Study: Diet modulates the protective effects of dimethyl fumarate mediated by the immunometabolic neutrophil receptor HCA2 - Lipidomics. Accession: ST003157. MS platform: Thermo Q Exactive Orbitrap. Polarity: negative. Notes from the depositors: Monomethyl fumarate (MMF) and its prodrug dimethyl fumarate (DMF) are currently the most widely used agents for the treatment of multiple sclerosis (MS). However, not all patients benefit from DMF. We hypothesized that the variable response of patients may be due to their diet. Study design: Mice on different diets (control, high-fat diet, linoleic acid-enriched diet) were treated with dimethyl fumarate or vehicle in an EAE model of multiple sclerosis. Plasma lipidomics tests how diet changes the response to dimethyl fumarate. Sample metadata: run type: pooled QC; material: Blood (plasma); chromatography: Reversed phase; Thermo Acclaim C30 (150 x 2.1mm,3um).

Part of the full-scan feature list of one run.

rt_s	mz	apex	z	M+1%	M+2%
417	604.4618	6.7e4	1	48	-
417	1263.4346	6.0e4	1	54	-
417	446.3764	4.8e4	-	-	-
417	913.4695	3.2e4	-	-	-
417	666.8416	3.0e4	-	-	-
418	822.5301	3.3e5	1	53	-
418	855.5089	2.4e5	1	41	-
418	1026.4902	4.6e4	1	47	-
418	1399.4061	4.6e4	-	-	-
418	1472.8268	3.9e4	-	-	-
418	1094.4795	2.9e4	-	-	-
419	900.5259	9.4e4	1	66	-
419	1516.8368	9.2e4	1	89	33
419	762.5075	5.0e4	-	-	-
419	1104.4870	4.9e4	-	-	-
419	816.5409	4.5e4	-	-	-
419	1289.7577	3.9e4	-	-	-
419	394.8903	3.5e4	-	-	-
419	466.9386	3.0e4	-	-	-
419	891.5206	2.9e4	-	-	-
419	732.5270	2.9e4	-	-	-
421	832.5385	2.5e5	1	56	19
421	1036.5010	7.2e4	1	50	-
421	958.5044	3.6e4	1	51	-
421	993.4914	3.0e4	-	-	-
421	1240.4638	3.0e4	-	-	-
422	968.5127	9.5e4	1	56	13
422	1191.7696	7.3e4	1	84	-
422	1189.7536	4.6e4	1	85	-
422	1173.4784	2.8e4	-	-	-
423	1506.7535	3.3e5	1	79	39
423	1574.7385	1.6e5	1	70	47
423	915.5990	1.4e5	1	61	-
423	1062.4331	7.4e4	1	52	-
423	1642.7287	6.9e4	-	-	-
423	969.6084	6.9e4	1	55	-
423	1170.5117	5.6e4	1	79	-
423	1254.7653	4.8e4	-	-	-
423	652.4556	4.8e4	-	-	-
423	925.5061	4.7e4	1	39	-
423	806.4975	4.4e4	-	-	-
423	1238.4974	3.6e4	1	60	-
423	1061.4795	3.2e4	-	-	-
423	1710.7154	3.1e4	-	-	-
423	1520.7661	2.8e4	-	-	-
425	857.5184	2.1e5	1	54	17
425	790.4854	1.2e5	1	38	-
425	926.4613	1.1e5	1	40	-
425	1034.5347	1.0e5	1	53	-
425	858.4727	9.7e4	1	56	-
425	1130.4214	6.2e4	1	49	-
425	1102.5251	5.7e4	-	-	-
425	1198.4102	4.5e4	-	-	-
425	838.5404	4.4e4	1	50	-
425	945.8457	3.8e4	-	-	-
425	311.2012	3.3e4	-	-	-
425	1256.4681	3.2e4	-	-	-
425	1266.3954	3.0e4	1	55	-
425	1131.7490	2.9e4	-	-	-
425	1306.4858	2.8e4	-	-	-
425	817.5391	2.7e4	-	-	-
427	749.5456	1.6e5	1	44	-
427	966.5478	1.4e5	1	50	19
427	916.5327	1.2e5	1	81	-
427	984.5200	1.1e5	1	45	29
427	994.4477	7.5e4	1	51	-
427	1120.4950	6.8e4	1	40	-
427	789.5278	4.6e4	-	-	-
427	1188.4821	4.3e4	1	74	42
427	1354.7815	4.0e4	1	73	-
427	1493.4092	3.5e4	-	-	-
427	1144.4459	3.4e4	1	82	-
427	819.5169	3.4e4	-	-	-
427	877.8593	3.1e4	-	-	-
427	1235.4778	2.9e4	-	-	-
428	949.5127	2.7e5	1	59	15
428	1085.4877	2.1e5	1	46	16
428	618.4769	1.3e5	1	46	-
428	1052.5073	7.6e4	1	55	28
428	689.5241	6.6e4	1	43	-
428	842.5553	4.3e4	-	-	-
428	827.5550	4.3e4	-	-	-
428	1280.4171	3.9e4	-	-	-
428	1358.4360	3.9e4	-	-	-
428	803.5086	3.6e4	-	-	-
428	1102.4741	3.3e4	-	-	-
428	966.4993	2.9e4	-	-	-
428	872.4997	2.8e4	1	86	-
430	1017.5003	2.2e5	1	49	19
430	1153.4753	1.2e5	1	68	-
430	1007.4708	4.9e4	1	61	54
430	1075.4600	4.0e4	1	82	63
430	1425.4244	3.9e4	-	-	-
430	1167.4908	3.7e4	1	66	-
430	1034.4882	3.6e4	-	-	-
430	762.5393	3.5e4	-	-	-
430	1303.4634	3.0e4	-	-	-
431	688.4927	1.6e5	1	38	-
431	1221.4610	9.9e4	1	60	-
431	1289.4495	7.7e4	1	64	-
431	884.4893	7.4e4	1	32	-
431	816.5012	6.4e4	1	46	-
431	963.5290	5.0e4	-	-	-
431	1088.4508	3.9e4	-	-	-
431	918.5435	3.8e4	-	-	-
431	558.4608	3.2e4	-	-	-
431	871.4961	3.1e4	-	-	-
431	1236.6933	3.0e4	-	-	-
431	898.5179	2.9e4	-	-	-
433	1167.7012	1.4e5	1	60	27
433	1474.8275	1.3e5	1	68	38
433	794.4984	5.4e4	1	60	-
433	1357.4357	5.3e4	-	-	-
433	952.4769	5.3e4	-	-	-
433	645.5107	5.0e4	1	36	-
433	1020.4636	4.9e4	-	-	-
433	844.5129	4.6e4	1	52	-
433	1542.8132	3.7e4	1	73	-
433	1347.4078	2.7e4	-	-	-
435	1151.7061	9.4e4	1	70	-
435	1081.7011	4.7e4	1	67	-
435	1219.6922	3.0e4	1	44	-
436	738.5089	1.5e5	1	43	-
436	866.5172	1.5e5	1	55	14
436	1127.7078	5.7e4	1	57	25
438	934.5049	1.3e5	1	50	19
438	1002.4924	1.2e5	1	56	-
438	1070.4804	9.1e4	1	62	23
438	716.5338	8.8e4	1	36	-
438	670.5270	7.5e4	1	49	-
438	1138.4677	7.3e4	1	63	-
438	1206.4561	5.7e4	1	61	-
438	1396.7946	5.4e4	1	73	39
438	1274.4409	4.0e4	1	68	-
438	706.5040	3.4e4	-	-	-
438	1287.7431	3.4e4	1	65	-
438	1342.4300	3.1e4	-	-	-
439	812.5456	2.9e4	-	-	-
442	760.4926	7.5e4	1	50	22
442	810.5079	4.1e4	1	50	-
442	630.4781	4.1e4	-	-	-
445	1010.5363	3.2e5	1	61	22
445	1078.5232	2.7e5	1	63	20
445	652.4565	2.3e5	1	37	9
445	1146.5109	2.1e5	1	49	21
445	1214.4984	1.7e5	1	57	19
445	592.4350	1.5e5	1	48	-
445	818.5564	1.0e5	1	43	-
445	1350.4716	9.8e4	1	46	20
445	1486.4465	6.0e4	1	61	-
445	1068.4950	4.5e4	1	64	-
445	951.2349	4.5e4	1	82	68
445	1436.4322	4.0e4	1	72	-
445	778.5140	3.8e4	-	-	-
445	864.5321	3.7e4	1	58	-
445	1504.4191	3.5e4	-	-	-
445	656.4548	3.2e4	-	-	-
445	1000.5071	3.1e4	1	84	-
445	932.5205	3.1e4	1	71	-
445	1228.5119	3.1e4	-	-	-
445	497.1381	2.9e4	-	-	-
445	1299.4729	2.9e4	-	-	-
445	1160.5259	2.8e4	-	-	-
445	1246.4844	2.8e4	-	-	-
446	960.5199	2.6e5	1	56	15
446	814.5418	2.2e5	1	53	20
446	1028.5076	2.0e5	1	51	-
446	1096.4945	1.9e5	1	51	23
446	1164.4823	1.2e5	1	56	29
446	1282.4853	1.1e5	1	67	24
446	827.5550	8.5e4	-	-	-
446	1300.4586	6.0e4	1	83	36
446	1368.4451	5.6e4	1	61	-
446	1418.4589	4.5e4	1	100	-
446	481.4259	4.5e4	-	-	-
446	1136.4810	4.2e4	1	59	-
446	1296.5022	4.1e4	-	-	-
446	1163.4989	3.8e4	-	-	-
446	1204.4693	3.6e4	1	67	-
446	1554.4319	3.6e4	1	66	-
446	1095.5110	3.0e4	-	-	-
446	1092.5395	3.0e4	-	-	-
446	1272.4555	2.9e4	-	-	-
446	720.4440	2.9e4	1	53	-
446	579.4398	2.8e4	-	-	-
446	868.5706	2.7e4	-	-	-
448	764.5248	2.7e5	1	60	13
448	1232.4689	1.0e5	1	65	17
448	771.5663	7.7e4	1	47	-
448	394.8903	3.9e4	-	-	-
448	1224.4502	3.9e4	-	-	-
448	1218.7459	3.7e4	-	-	-
450	831.5039	6.3e4	-	-	-
450	721.5505	5.0e4	-	-	-
450	1038.4578	4.0e4	-	-	-
450	1154.4618	3.8e4	-	-	-
450	1264.4545	3.2e4	-	-	-
450	1174.4332	3.1e4	-	-	-
450	870.5853	3.0e4	-	-	-
450	788.5469	3.0e4	-	-	-
